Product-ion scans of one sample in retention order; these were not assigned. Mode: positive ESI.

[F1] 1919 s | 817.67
371.248 (18), 378.123 (18), 388.377 (22), 404.237 (17), 421.794 (16), 489.149 (18), 528.545 (27), 541.426 (15), 560.176 (14), 572.398 (17), 582.596 (19), 593.411 (17), 596.912 (36), 623.408 (27), 670.314 (16), 680.885 (19), 726.720 (13), 729.082 (13), 745.352 (16), 749.899 (26), 758.164 (30), 759.665 (100), 773.408 (21), 774.704 (21), 775.439 (12), 776.603 (22), 781.476 (29), 799.230 (59)

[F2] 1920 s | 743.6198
315.037 (26), 361.423 (10), 395.434 (51), 407.329 (10), 415.095 (14), 418.307 (14), 422.182 (12), 444.390 (13), 479.126 (13), 489.320 (26), 537.343 (24), 567.263 (11), 606.357 (18), 611.398 (10), 617.134 (16), 621.085 (13), 623.096 (10), 627.112 (22), 658.231 (11), 661.553 (13), 674.532 (23), 675.980 (10), 696.817 (33), 699.737 (19), 707.062 (33), 708.208 (18), 725.260 (100), 725.785 (22)

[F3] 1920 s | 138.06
67.900 (6), 95.972 (60), 96.854 (100), 98.119 (6), 110.049 (32), 111.139 (36), 120.026 (14), 120.967 (49), 122.991 (4), 124.072 (5), 130.887 (10)

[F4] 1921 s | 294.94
220.199 (6), 221.143 (4), 224.069 (6), 226.108 (5), 226.884 (100), 232.195 (7), 234.076 (9), 235.074 (7), 236.007 (14), 236.985 (5), 238.045 (5), 239.210 (4), 248.116 (7), 249.227 (9), 250.045 (9), 251.045 (12), 252.107 (8), 253.104 (9), 254.133 (6), 258.209 (6), 263.263 (4), 265.100 (10), 266.140 (8), 267.083 (18), 276.089 (36), 277.094 (45), 278.048 (21)

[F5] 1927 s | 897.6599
739.303 (100), 871.167 (6)

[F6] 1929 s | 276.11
109.039 (10), 114.131 (14), 146.083 (8), 151.065 (35), 166.034 (19), 177.000 (5), 180.193 (18), 190.028 (11), 191.104 (49), 193.028 (15), 196.177 (23), 200.200 (24), 218.238 (56), 220.173 (44), 223.051 (16), 223.960 (12), 229.790 (10), 233.172 (65), 233.993 (31), 235.136 (85), 236.163 (36), 248.156 (36), 249.019 (86), 252.928 (75), 258.266 (74), 259.116 (100)

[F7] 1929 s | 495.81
204.833 (4), 402.033 (25), 412.163 (100), 428.111 (12), 449.002 (46), 453.954 (59), 454.461 (42), 454.993 (71), 468.497 (29), 487.215 (69)

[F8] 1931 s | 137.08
94.921 (100), 109.932 (13), 119.871 (12)

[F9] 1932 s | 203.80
82.927 (6), 95.053 (12), 119.952 (6), 120.992 (5), 122.105 (18), 126.092 (8), 133.178 (16), 136.055 (9), 138.146 (5), 143.148 (4), 145.130 (8), 147.112 (17), 150.020 (24), 157.173 (11), 161.058 (67), 162.036 (100), 163.102 (50), 164.164 (8), 175.004 (42), 176.016 (48), 177.166 (21), 185.019 (24), 186.168 (48), 186.940 (29), 188.952 (17)

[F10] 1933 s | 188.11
129.136 (5), 132.046 (7), 145.932 (13), 146.972 (100), 147.958 (19), 160.045 (8), 161.083 (6), 162.090 (10), 170.150 (13), 173.163 (4)

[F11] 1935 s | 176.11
81.935 (100), 95.999 (7), 107.937 (6), 119.919 (5), 134.014 (10), 134.993 (52), 148.097 (6), 149.042 (6), 158.933 (5), 160.975 (26)

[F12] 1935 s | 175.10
67.918 (5), 107.023 (9), 119.034 (6), 119.998 (6), 132.992 (14), 133.969 (100), 134.991 (19), 147.049 (11), 148.058 (42), 158.051 (19), 160.009 (8)

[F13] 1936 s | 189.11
101.948 (5), 106.932 (8), 109.058 (7), 133.161 (19), 145.028 (17), 146.018 (9), 147.082 (16), 148.002 (100), 149.035 (16), 161.079 (53), 161.986 (6), 170.913 (9), 173.177 (5)

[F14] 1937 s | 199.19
69.968 (9), 78.981 (14), 81.082 (14), 83.071 (22), 84.032 (38), 86.030 (9), 87.087 (40), 93.030 (7), 95.979 (26), 98.011 (65), 106.978 (10), 108.137 (17), 108.957 (16), 111.048 (38), 111.969 (25), 112.955 (11), 114.021 (13), 123.164 (19), 123.948 (9), 129.170 (28), 139.090 (23), 141.155 (15), 158.170 (61), 159.115 (24), 166.088 (25), 171.148 (96), 181.037 (100), 184.224 (17)

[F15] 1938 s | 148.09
106.001 (3), 106.985 (33), 120.122 (3), 120.936 (16), 148.090 (100)

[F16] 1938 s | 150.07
82.078 (8), 95.874 (6), 107.013 (41), 108.965 (100), 109.950 (100), 121.162 (40), 121.960 (83), 123.017 (36), 133.067 (38), 133.909 (11), 135.036 (5)

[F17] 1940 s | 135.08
92.951 (5), 93.895 (48), 107.035 (15), 108.018 (28), 119.941 (100)

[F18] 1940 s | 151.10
94.989 (7), 109.046 (14), 109.963 (100), 110.978 (20), 122.929 (10), 124.081 (11), 133.955 (30)

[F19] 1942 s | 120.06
53.959 (39), 67.925 (20), 78.005 (6), 92.927 (100)

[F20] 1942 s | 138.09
94.871 (29), 95.957 (100), 96.965 (10), 109.971 (12), 110.887 (17), 120.993 (26)

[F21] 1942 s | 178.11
83.024 (5), 136.991 (100), 150.181 (6), 151.008 (8), 159.824 (4), 160.977 (21)

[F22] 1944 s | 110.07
56.076 (11), 56.922 (5), 81.873 (16), 82.914 (100), 92.905 (13)

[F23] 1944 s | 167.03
125.026 (4), 126.145 (5), 139.075 (12), 148.949 (100)

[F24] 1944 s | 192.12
59.919 (22), 109.006 (7), 109.902 (100), 133.091 (8), 136.101 (13), 146.087 (5), 149.101 (24), 149.975 (20), 151.117 (48), 151.983 (11), 164.063 (49), 165.133 (35), 173.994 (19), 175.085 (19)

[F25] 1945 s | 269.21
82.969 (6), 96.993 (7), 110.985 (14), 128.936 (25), 141.147 (12), 159.086 (5), 186.112 (5), 186.941 (7), 189.243 (26), 196.973 (6), 198.159 (8), 200.184 (4), 208.011 (8), 209.248 (7), 211.015 (7), 212.202 (24), 213.188 (100), 219.161 (5), 222.972 (6), 225.159 (4), 226.273 (9), 227.076 (8), 228.019 (8), 240.946 (16), 242.283 (5), 251.227 (23), 252.079 (18), 254.255 (10)

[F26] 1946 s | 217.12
84.018 (10), 98.033 (11), 107.093 (8), 110.098 (14), 119.103 (18), 121.075 (13), 132.991 (15), 134.049 (19), 135.034 (7), 145.080 (16), 149.150 (22), 151.123 (19), 160.202 (5), 161.131 (25), 173.137 (21), 175.047 (100), 176.135 (49), 177.147 (25), 184.030 (8), 185.005 (12), 188.987 (83), 190.225 (25), 199.029 (43), 199.972 (33)

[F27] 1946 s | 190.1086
108.038 (15), 108.933 (50), 111.014 (15), 121.105 (5), 121.979 (15), 133.934 (12), 137.089 (4), 147.066 (7), 147.986 (35), 149.040 (100), 149.947 (89), 161.091 (11), 162.008 (8), 163.066 (97), 172.962 (49), 175.040 (6)

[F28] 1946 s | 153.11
71.033 (8), 72.003 (8), 95.003 (16), 99.069 (5), 106.928 (7), 110.097 (34), 111.059 (48), 112.060 (100), 113.005 (5), 124.085 (64), 124.997 (39), 135.006 (38), 136.058 (58), 137.920 (7)

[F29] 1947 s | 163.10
68.948 (4), 80.986 (10), 83.009 (8), 93.026 (19), 95.008 (15), 105.085 (7), 107.114 (31), 110.099 (22), 118.854 (19), 120.956 (54), 121.941 (100), 133.008 (10), 135.088 (60), 136.116 (80), 145.025 (28), 146.100 (43), 148.010 (6)

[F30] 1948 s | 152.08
83.014 (6), 96.111 (15), 108.981 (11), 109.922 (100), 110.971 (40), 123.926 (10), 124.945 (5), 133.982 (41), 134.955 (20)

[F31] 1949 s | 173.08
89.042 (6), 95.035 (8), 105.075 (4), 108.030 (14), 116.888 (15), 130.039 (6), 131.043 (18), 131.898 (100), 143.084 (9), 145.063 (63), 145.970 (34), 156.149 (10), 157.999 (5)

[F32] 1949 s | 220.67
72.983 (12), 114.020 (18), 121.026 (16), 132.122 (9), 144.924 (10), 147.078 (10), 149.071 (8), 151.068 (22), 159.204 (13), 161.084 (12), 162.126 (22), 163.074 (16), 164.168 (40), 165.024 (45), 175.942 (12), 176.993 (43), 178.216 (70), 179.040 (65), 181.220 (28), 184.082 (11), 185.018 (40), 192.056 (12), 193.081 (72), 194.133 (14), 202.190 (29), 203.194 (100), 204.103 (29), 205.148 (35)

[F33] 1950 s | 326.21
227.061 (6), 266.237 (5), 269.143 (82), 270.061 (100), 283.170 (8), 284.252 (6), 285.230 (4), 286.066 (6), 298.334 (12), 308.246 (6)

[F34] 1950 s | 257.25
94.898 (18), 103.093 (87), 107.026 (10), 112.976 (15), 116.907 (28), 139.127 (12), 146.947 (14), 162.156 (17), 163.117 (63), 168.904 (29), 171.029 (11), 173.028 (12), 177.063 (18), 182.864 (9), 186.993 (17), 190.035 (12), 194.796 (10), 196.932 (24), 199.036 (14), 201.119 (100), 213.114 (10), 217.111 (30), 227.955 (12), 229.035 (41), 230.110 (68), 238.960 (41), 239.954 (50), 243.148 (38)

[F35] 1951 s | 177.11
82.979 (32), 95.010 (7), 96.073 (7), 106.931 (5), 107.939 (15), 119.112 (6), 130.894 (7), 133.987 (20), 135.056 (39), 135.899 (100), 137.126 (57), 149.049 (29), 150.051 (29), 159.100 (10), 160.114 (24), 161.948 (21)

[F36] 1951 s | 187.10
90.861 (6), 103.117 (18), 107.038 (5), 120.868 (19), 127.978 (19), 131.018 (17), 132.942 (6), 145.021 (52), 146.078 (54), 147.177 (44), 155.163 (11), 159.058 (100), 160.105 (24), 169.945 (9), 172.059 (53)

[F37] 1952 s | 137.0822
94.938 (100), 95.936 (5), 109.900 (14), 119.925 (14)

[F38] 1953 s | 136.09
67.955 (10), 79.987 (5), 82.917 (5), 93.945 (10), 94.903 (100), 96.005 (7), 107.028 (5), 108.926 (43), 119.084 (14), 121.138 (27)

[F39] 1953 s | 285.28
88.922 (8), 102.975 (6), 108.894 (14), 145.131 (19), 147.083 (15), 157.822 (11), 162.130 (8), 164.171 (15), 175.079 (19), 181.181 (16), 187.219 (30), 199.120 (33), 201.127 (28), 201.952 (24), 203.129 (22), 205.196 (9), 211.140 (29), 212.860 (7), 217.097 (12), 226.142 (7), 228.217 (9), 239.298 (9), 242.946 (7), 244.029 (7), 245.163 (29), 265.324 (31), 267.047 (100), 271.284 (11)

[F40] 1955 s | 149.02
83.113 (5), 93.105 (16), 106.890 (30), 108.054 (69), 109.052 (6), 120.022 (5), 120.968 (87), 122.035 (100), 130.832 (8), 132.048 (12), 133.025 (19), 134.082 (8)

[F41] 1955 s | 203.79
81.043 (10), 90.920 (7), 120.027 (13), 121.164 (6), 122.068 (18), 122.987 (11), 124.000 (11), 135.026 (22), 138.087 (14), 145.038 (5), 146.100 (6), 147.184 (25), 148.135 (13), 149.077 (8), 157.031 (9), 161.154 (61), 162.039 (99), 163.124 (100), 164.196 (27), 170.060 (6), 175.083 (59), 175.946 (64), 177.121 (37), 179.100 (9), 185.113 (20), 186.151 (18), 187.094 (21), 202.198 (5)

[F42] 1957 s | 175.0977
107.021 (18), 119.036 (9), 121.107 (4), 132.947 (14), 133.938 (100), 134.966 (35), 147.037 (13), 148.049 (44), 157.084 (8), 158.051 (33), 160.101 (10)

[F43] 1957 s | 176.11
81.904 (100), 95.007 (7), 108.069 (4), 133.996 (18), 135.003 (40), 135.954 (10), 148.126 (12), 149.011 (16), 159.145 (9), 161.005 (22)

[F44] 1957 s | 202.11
108.013 (5), 148.014 (10), 149.104 (5), 157.938 (8), 160.107 (5), 161.004 (100), 162.004 (41), 174.107 (9), 175.056 (30), 185.198 (6), 187.118 (7)

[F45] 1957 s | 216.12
108.081 (12), 109.061 (8), 110.041 (4), 119.903 (9), 121.961 (13), 123.124 (5), 133.977 (26), 138.084 (6), 142.918 (7), 146.024 (4), 158.193 (8), 160.181 (13), 174.118 (66), 175.124 (100), 176.147 (42), 187.141 (20), 188.039 (46), 189.089 (14), 198.071 (59), 199.056 (93), 199.968 (17), 201.150 (18)

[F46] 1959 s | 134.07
92.949 (100), 106.999 (40)

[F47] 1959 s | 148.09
82.030 (7), 105.965 (10), 107.018 (100), 108.014 (9), 120.037 (40), 120.997 (80), 131.175 (8), 133.007 (21)

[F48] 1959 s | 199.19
66.908 (9), 69.057 (13), 70.033 (15), 81.059 (41), 83.003 (38), 94.004 (30), 95.995 (10), 97.017 (33), 100.039 (9), 107.001 (21), 108.004 (22), 110.117 (20), 115.144 (37), 122.046 (34), 130.950 (24), 137.956 (9), 142.833 (35), 153.092 (16), 153.841 (10), 156.003 (18), 157.099 (38), 158.151 (50), 160.118 (10), 164.058 (34), 170.154 (25), 172.190 (100), 180.983 (57), 182.071 (75)

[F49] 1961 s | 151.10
68.988 (8), 85.038 (6), 95.022 (17), 106.946 (11), 108.893 (48), 110.007 (100), 111.047 (84), 123.009 (40), 124.101 (33), 133.074 (26), 134.063 (43)

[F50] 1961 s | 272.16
110.032 (16), 112.075 (17), 116.907 (11), 136.060 (21), 147.015 (11), 149.190 (25), 153.059 (32), 161.993 (20), 187.179 (13), 188.236 (19), 190.143 (46), 190.989 (16), 200.241 (30), 212.064 (11), 214.097 (28), 214.957 (24), 217.097 (93), 224.993 (13), 229.131 (85), 230.098 (100), 230.984 (40), 232.114 (43), 243.258 (22), 244.257 (41), 244.951 (31), 254.187 (65), 255.151 (79), 257.244 (49)

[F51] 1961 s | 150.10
68.007 (8), 95.042 (7), 107.000 (4), 107.973 (25), 108.905 (53), 110.006 (100), 121.915 (37), 123.013 (57), 124.029 (10), 132.014 (5), 132.985 (43), 134.090 (7), 135.065 (22)

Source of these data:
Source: Spheciospongia vesparium
Mass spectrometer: 7T LTQ FT Ultra, Thermo Fisher Scientific
Sample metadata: treatment: inhalant reef water; material: seawater dissolved organic matter extract; setting: near-shore hard bottom reef; method: reverse phase LC, positive ESI, FT-ICR
Title: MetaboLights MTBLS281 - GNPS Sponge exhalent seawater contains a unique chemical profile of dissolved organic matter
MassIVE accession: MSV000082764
